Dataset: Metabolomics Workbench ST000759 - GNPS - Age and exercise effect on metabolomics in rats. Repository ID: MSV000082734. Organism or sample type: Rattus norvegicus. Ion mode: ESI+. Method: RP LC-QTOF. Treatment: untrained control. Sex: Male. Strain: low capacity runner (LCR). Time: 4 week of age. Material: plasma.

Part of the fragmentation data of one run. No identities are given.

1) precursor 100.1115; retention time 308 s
100.1140(100)
55.0570(97)
83.0877(88)

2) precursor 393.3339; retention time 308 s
150.0262(100)
393.3319(96)
149.0227(94)
151.0276(55)
280.1635(14)
168.0379(13)
281.1650(13)
169.0365(11)
167.0347(11)
71.0869(6)
270.3124(6)
57.0723(5)
113.1320(5)

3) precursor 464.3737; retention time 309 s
74.0995(100)
171.1396(12)
149.0233(12)
343.0238(11)
207.0303(7)
88.1139(6)
323.1691(6)
447.1264(5)
419.3041(5)

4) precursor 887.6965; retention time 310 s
887.7033(100)
603.4139(75)
870.6467(53)
603.3832(34)
881.8916(32)
825.4705(31)
627.5503(30)
88.1138(23)
271.0173(21)
800.5789(19)
309.2760(19)
870.6866(18)
626.5256(15)
869.5223(12)

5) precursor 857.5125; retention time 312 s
857.5073(100)
283.0177(10)
575.4996(9)
309.2809(5)
797.5020(4)
797.4687(3)
772.5142(3)
310.2851(2)
851.5781(2)
840.5633(2)
821.5164(2)
797.4456(2)
184.0719(2)
672.5153(1)

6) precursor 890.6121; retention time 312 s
890.6143(100)
270.3147(72)
723.5369(8)
805.5562(4)
831.4276(4)
309.2750(3)

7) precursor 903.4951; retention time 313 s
626.5236(100)
886.5514(19)
625.5197(18)

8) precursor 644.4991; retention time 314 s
644.4937(100)
459.2808(20)
627.4704(3)
481.4240(3)
133.0860(3)
415.2515(2)
177.1083(2)
270.3193(2)
595.1443(2)
373.0979(1)
357.0673(1)
309.1985(1)
626.4116(1)
89.0606(1)

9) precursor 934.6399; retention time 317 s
934.6418(100)
749.4324(17)
693.3601(13)
637.3015(10)
527.2961(9)
581.2301(6)
731.4159(5)
805.4857(5)
619.2857(4)
471.2446(4)
415.1708(3)
787.4714(3)
675.3448(2)
731.4004(2)

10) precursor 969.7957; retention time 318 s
969.7907(100)
657.4749(73)
952.7646(30)
233.1734(4)
291.2165(4)
175.1304(4)
349.2619(4)

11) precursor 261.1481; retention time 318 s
141.0429(100)
201.0675(91)
98.9759(88)
219.1185(83)
201.1065(80)
244.1433(50)
99.9815(48)
200.9664(45)
150.0666(39)
140.0388(38)
178.1014(32)
157.0172(30)
174.1147(21)

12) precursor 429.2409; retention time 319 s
429.2390(100)
165.0895(70)
205.1225(10)
163.1102(8)
411.3701(6)
191.1073(5)
233.1549(4)
177.0864(4)
215.1420(3)
173.1316(3)
137.0969(3)
289.2275(3)
401.3474(3)
179.1040(3)

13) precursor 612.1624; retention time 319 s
355.0696(100)
612.1631(97)
281.0509(93)
297.0840(60)
595.1349(28)
223.0646(26)
207.0309(16)
371.1015(13)
299.0626(6)
266.9962(6)
413.2690(4)

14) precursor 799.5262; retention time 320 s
515.3577(100)
782.6163(73)
391.2820(32)
392.2898(22)
219.1735(20)
782.5199(11)
403.2377(11)
277.2207(7)
149.0214(7)
217.1560(6)
184.0730(6)
599.5043(5)
279.1576(5)

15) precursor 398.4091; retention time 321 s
59.0627(100)
398.4086(66)
340.3544(55)
353.3631(24)
363.3095(15)
311.1783(9)
100.1126(7)
381.2953(7)
381.3615(7)
380.3589(7)
363.3506(5)
315.2349(4)

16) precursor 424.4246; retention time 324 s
424.4243(100)
239.1478(85)
59.0623(76)
407.3428(30)
364.2586(25)
133.0854(16)
177.1129(13)
89.0613(8)
325.2676(7)
407.3644(7)
59.0857(7)
88.1149(6)
195.1275(5)
371.3544(5)

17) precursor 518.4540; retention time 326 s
518.4565(100)
88.1128(33)
459.2592(24)
100.1111(17)
431.3524(14)
419.3558(12)
352.1585(4)
104.1042(2)
83.0867(1)

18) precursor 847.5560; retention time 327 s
847.5596(100)
770.5097(25)
830.5195(20)
552.3486(19)
219.1710(7)
718.4205(4)
334.1818(4)
574.2698(2)
88.1133(2)
606.2488(2)
787.4858(2)
686.3796(2)
630.2923(2)
528.2362(2)

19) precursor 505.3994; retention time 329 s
505.3983(100)
59.0628(43)
115.0866(5)
475.2114(3)
149.0259(2)

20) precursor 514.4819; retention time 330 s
514.4802(100)
88.1141(47)
454.3949(34)
415.2106(14)
454.3576(14)
413.2602(10)
497.3818(8)
100.1135(6)
413.2779(4)
328.2121(4)
281.1346(4)
177.1149(4)
341.2966(3)
329.2051(3)

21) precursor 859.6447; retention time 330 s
413.2657(100)
469.3365(25)

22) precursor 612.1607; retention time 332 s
612.1646(100)
355.0684(68)
281.0501(51)
297.0817(29)
595.1335(23)
223.0620(21)
371.0996(18)
207.0302(16)
266.9921(7)
299.0645(5)
487.0576(4)
373.0721(3)
595.1595(3)

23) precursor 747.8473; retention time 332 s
747.8489(100)
309.2795(83)
689.5648(73)
184.0702(32)
743.5608(26)
741.5301(13)
640.8016(12)
719.5701(10)
353.2120(9)
353.3010(7)
742.5759(7)
712.5510(6)
465.3343(5)
742.5232(5)

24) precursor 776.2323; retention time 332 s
776.2277(100)
717.4457(72)
593.4536(58)
371.1014(39)
355.0696(38)
445.1207(22)
429.0885(18)
341.0191(17)
281.0508(15)
741.1917(15)
503.1098(13)
223.0636(6)
266.9985(6)
571.4654(6)

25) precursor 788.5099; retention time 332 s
730.5356(100)
788.5182(51)
184.0723(16)
729.4451(8)
605.4535(6)

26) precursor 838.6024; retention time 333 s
780.5513(100)
753.5203(34)
184.0709(12)
694.4474(6)
776.5073(5)

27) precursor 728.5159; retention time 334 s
728.5239(100)
184.0721(38)
219.1726(5)
185.0760(4)
669.4578(2)

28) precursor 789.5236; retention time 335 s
731.5410(100)
789.5305(16)
184.0727(12)
730.5402(8)
752.5132(5)

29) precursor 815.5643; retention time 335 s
757.5497(100)
219.1727(45)
184.0732(21)
756.4579(18)
728.5203(16)
798.5655(16)
804.5551(13)
806.5090(12)
233.1956(9)
756.5452(9)
309.2815(8)
756.5635(7)
742.5263(7)
694.4850(7)

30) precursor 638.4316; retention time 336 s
638.4307(100)
621.3102(64)
88.1131(20)
509.1842(13)
565.2471(12)
453.1199(4)

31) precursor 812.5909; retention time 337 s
754.5359(100)
184.0730(18)
752.5215(11)

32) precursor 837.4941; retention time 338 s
837.4977(100)
752.5292(46)
693.4464(9)
577.5178(8)
779.5570(7)
569.4603(4)
793.5249(3)
778.5862(3)
430.3741(2)
569.4355(2)
165.0900(2)
184.0728(2)
696.5087(2)
652.5518(2)

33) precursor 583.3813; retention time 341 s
219.1751(100)
237.0782(14)
534.1543(9)
203.1451(5)

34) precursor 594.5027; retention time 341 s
88.1140(100)
489.3942(86)
469.3581(74)
104.1085(36)
429.3673(35)
475.3832(19)
577.4327(15)
559.4318(10)
429.3924(9)
371.1018(8)
166.0658(6)

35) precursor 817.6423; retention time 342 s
730.5343(100)
759.5599(35)
219.1737(28)
184.0735(24)
688.3962(14)
817.6531(14)
744.4507(10)
576.2736(7)
217.1573(5)
179.1059(5)
800.5178(5)
364.1860(4)

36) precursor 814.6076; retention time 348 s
756.5538(100)
814.6006(20)
184.0733(13)
755.4617(5)
631.4690(5)

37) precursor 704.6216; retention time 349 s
184.0729(100)
185.0758(40)
686.5680(10)
124.9999(6)
702.3324(4)

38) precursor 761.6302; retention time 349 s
703.5742(100)
184.0732(23)

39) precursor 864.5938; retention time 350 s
806.5683(100)
864.6038(45)
184.0733(12)

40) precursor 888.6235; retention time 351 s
830.5677(100)
628.5342(40)
184.0730(9)
627.5348(7)

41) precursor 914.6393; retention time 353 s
856.5861(100)
914.6398(93)
309.2790(14)
184.0727(10)
906.1265(7)
783.5756(7)
829.5503(6)

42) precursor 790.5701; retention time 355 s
731.4611(100)
607.4685(93)
184.0727(23)
369.3518(15)
585.4875(8)
404.3900(6)
649.5112(6)
605.5386(5)
146.9810(4)
782.5668(4)

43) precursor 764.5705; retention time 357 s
623.5019(100)
706.5356(66)
184.0731(22)
337.2724(7)
579.5306(6)

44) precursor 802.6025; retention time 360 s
744.5532(100)
743.4628(86)
619.4706(80)
219.1742(25)
184.0733(23)
220.1782(12)
597.4879(7)
785.5304(5)

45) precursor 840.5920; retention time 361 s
840.5851(100)
782.5702(68)
184.0737(12)
781.4805(6)
657.4855(6)

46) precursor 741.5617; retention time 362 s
741.5647(100)
600.5039(13)
184.0735(12)
682.5043(8)
558.5167(3)
185.0762(1)
681.5129(1)
556.5116(1)
557.5140(1)
728.5349(1)

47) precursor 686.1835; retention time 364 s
686.1824(100)
355.0714(80)
371.0998(62)
281.0526(22)
223.0663(14)
429.0935(13)
266.9984(10)
297.0833(10)
207.0322(8)
373.0798(7)
669.1535(4)
447.1035(4)
184.0713(4)
341.0192(4)

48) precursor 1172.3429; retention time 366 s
806.5681(100)
1172.3420(63)
732.5540(44)
782.5704(9)
807.5680(7)
754.5271(7)
783.5764(5)
755.5316(5)
184.0712(4)

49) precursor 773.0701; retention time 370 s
739.5726(100)
184.0735(93)
717.5990(50)
388.2609(42)
773.0667(34)
385.2752(33)
758.5881(26)
740.5915(24)
386.2797(24)
185.0794(18)
681.4938(18)
745.5433(15)
770.1073(14)
186.0793(14)

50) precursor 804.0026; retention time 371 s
782.5692(100)
783.5712(88)
184.0730(55)
784.5763(40)
758.5679(36)
745.4792(13)
621.4820(12)

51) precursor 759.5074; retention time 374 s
184.0732(100)
185.0755(38)
757.1520(15)
125.0003(9)
184.9624(4)
86.0982(4)

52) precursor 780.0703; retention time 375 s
759.5706(100)
758.5652(74)
184.0732(54)
760.5751(46)
721.4807(9)
185.0770(7)
597.4832(4)

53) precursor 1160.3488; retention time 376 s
1160.3383(100)
780.5511(98)
758.5699(62)
804.5483(48)
782.5682(34)
781.5539(21)
184.0739(6)
721.4873(6)

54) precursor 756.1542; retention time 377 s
184.0739(100)
575.5016(13)
185.0745(10)
579.5441(9)
86.1012(7)

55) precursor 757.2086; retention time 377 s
184.0717(100)
185.0767(10)
755.5678(8)
732.5759(7)
754.5281(6)
309.2766(5)

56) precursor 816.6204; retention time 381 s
758.5700(100)
816.6140(31)
184.0733(14)

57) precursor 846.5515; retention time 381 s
759.5726(100)
846.5432(94)
758.5701(14)
184.0737(12)
787.4670(12)

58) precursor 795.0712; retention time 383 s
784.5820(100)
184.0733(99)
795.0645(98)
785.5849(98)
780.5533(89)
781.5570(78)
758.5709(68)
782.5643(64)
783.5737(60)
759.5759(56)
786.5879(55)
787.5931(40)
579.5328(35)
647.4991(15)

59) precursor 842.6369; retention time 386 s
784.5855(100)
184.0732(10)
783.4916(10)
659.5003(9)

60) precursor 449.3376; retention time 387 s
449.3355(100)
59.0633(68)
350.3427(5)

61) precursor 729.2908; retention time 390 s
184.0724(100)
309.2789(15)
413.2622(7)

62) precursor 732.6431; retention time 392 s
184.0738(100)
185.0766(20)
714.5994(6)

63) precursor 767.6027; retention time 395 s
184.0734(100)
626.5216(95)
185.0762(15)
625.5182(6)

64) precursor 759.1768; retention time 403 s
184.0734(100)
185.0773(6)

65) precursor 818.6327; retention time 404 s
760.5854(100)
184.0735(25)

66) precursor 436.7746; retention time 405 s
367.1957(100)
436.7806(43)
163.0206(7)
323.2118(6)
323.2287(5)
162.9407(4)

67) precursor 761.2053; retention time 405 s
184.0734(100)
185.0763(7)
125.0000(4)

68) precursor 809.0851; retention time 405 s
184.0739(100)
760.5887(63)
761.5881(61)
783.5734(53)
782.5643(50)
809.0819(42)
625.5171(26)
797.5110(11)
723.4942(11)
674.5227(10)
749.5067(9)
600.4968(8)
673.5214(8)
724.4891(7)

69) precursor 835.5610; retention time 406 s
184.0730(100)
185.0757(39)
832.9359(17)
125.0004(8)

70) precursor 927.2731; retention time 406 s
927.2760(100)
373.1031(60)
892.2304(49)
430.0915(40)
355.0683(34)
431.0877(32)
811.5952(31)
372.1009(30)
673.5161(24)
371.0971(21)
357.0688(17)
356.0641(17)
343.0107(17)
856.5680(16)

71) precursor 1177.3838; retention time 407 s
1177.3666(100)
760.5764(89)
782.5613(69)
834.6036(66)
786.6033(55)
783.5651(42)
810.6130(29)
832.5749(23)
184.0714(22)
811.6146(18)
758.5664(14)
734.5731(14)
761.5883(11)
723.4813(9)

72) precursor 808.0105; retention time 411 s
787.6041(100)
786.6021(69)
788.6073(53)
184.0726(43)
185.0762(5)

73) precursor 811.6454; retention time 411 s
184.0727(100)
185.0751(37)
809.0156(19)
125.0002(9)
184.9617(4)
86.0974(4)

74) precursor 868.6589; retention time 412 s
810.6003(100)
868.6532(25)
184.0732(10)

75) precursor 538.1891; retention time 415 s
283.0490(100)
505.1065(74)
281.0511(70)
521.1375(58)
417.0356(46)
282.0512(37)
328.9641(21)
147.0651(18)
343.0153(16)
326.9688(9)
221.0844(8)
223.0808(6)
341.0189(6)
149.0626(6)

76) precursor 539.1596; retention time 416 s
539.1621(100)
506.1072(25)
283.0508(23)
284.0499(21)
522.1365(19)
282.0532(19)
418.0358(12)
281.0512(12)
417.0342(6)
328.9662(5)
147.0652(5)
344.0163(4)
343.0117(3)
342.0197(3)

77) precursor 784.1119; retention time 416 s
184.0730(100)
185.0780(12)
759.5770(6)
758.5813(4)

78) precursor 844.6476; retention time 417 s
786.6004(100)
844.6523(23)
184.0727(11)

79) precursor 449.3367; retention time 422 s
449.3372(100)
59.0631(68)
350.3391(4)
407.3813(4)

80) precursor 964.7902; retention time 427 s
574.5157(100)
964.7928(55)
413.2652(18)

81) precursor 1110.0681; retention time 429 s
1110.0703(100)
558.5450(61)
833.5700(11)
834.5980(10)
812.6107(9)
786.5792(3)
762.5906(3)

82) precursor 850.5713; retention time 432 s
763.6033(100)
184.0736(56)
762.6006(14)
791.4983(8)
790.5057(4)

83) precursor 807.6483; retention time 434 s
579.5346(100)
720.5529(64)
184.0732(35)
748.5632(19)
624.5674(11)
185.0769(4)

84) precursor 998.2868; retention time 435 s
998.2891(100)
355.0686(17)
429.0877(16)
371.1008(15)
445.1222(12)
963.2512(11)
341.0180(6)
503.1097(5)
281.0500(5)
266.9993(2)
519.1360(2)
297.0810(1)
741.1927(1)
221.0875(1)

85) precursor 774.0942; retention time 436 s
184.0732(100)
762.5982(84)
763.5965(66)
579.5348(15)
185.0769(13)
726.5031(12)
725.4976(10)
725.5284(6)
602.5186(5)
504.3426(5)
580.5355(4)
601.5020(4)

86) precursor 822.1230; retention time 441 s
810.5924(100)
763.6033(41)
822.1130(38)
774.5711(26)
184.0717(23)
788.6129(15)
811.5986(13)
650.5815(11)
627.5396(7)
751.5169(7)
751.5400(5)
762.6024(4)

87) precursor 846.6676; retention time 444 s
788.6152(100)
846.6667(23)
184.0728(11)

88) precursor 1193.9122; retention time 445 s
1193.9086(100)
810.5988(31)
788.6159(26)
811.5989(16)
789.6226(12)
821.6498(2)
751.5083(2)
785.5808(2)
784.5807(2)
813.6097(2)
184.0716(2)
811.6624(2)
803.5689(2)
800.1058(2)

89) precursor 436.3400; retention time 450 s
436.3443(100)
391.2864(69)
149.0241(61)
167.0330(10)
279.1568(7)
406.3044(7)
71.0868(4)
261.1406(3)

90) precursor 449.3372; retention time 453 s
449.3380(100)
59.0632(73)
419.3108(11)

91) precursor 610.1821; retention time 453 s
610.1838(100)
355.0709(60)
281.0515(12)
221.0838(12)
267.0002(11)
575.5001(9)
400.9852(7)
313.2750(6)
337.2742(5)
415.0363(5)
147.0656(3)
577.1281(3)
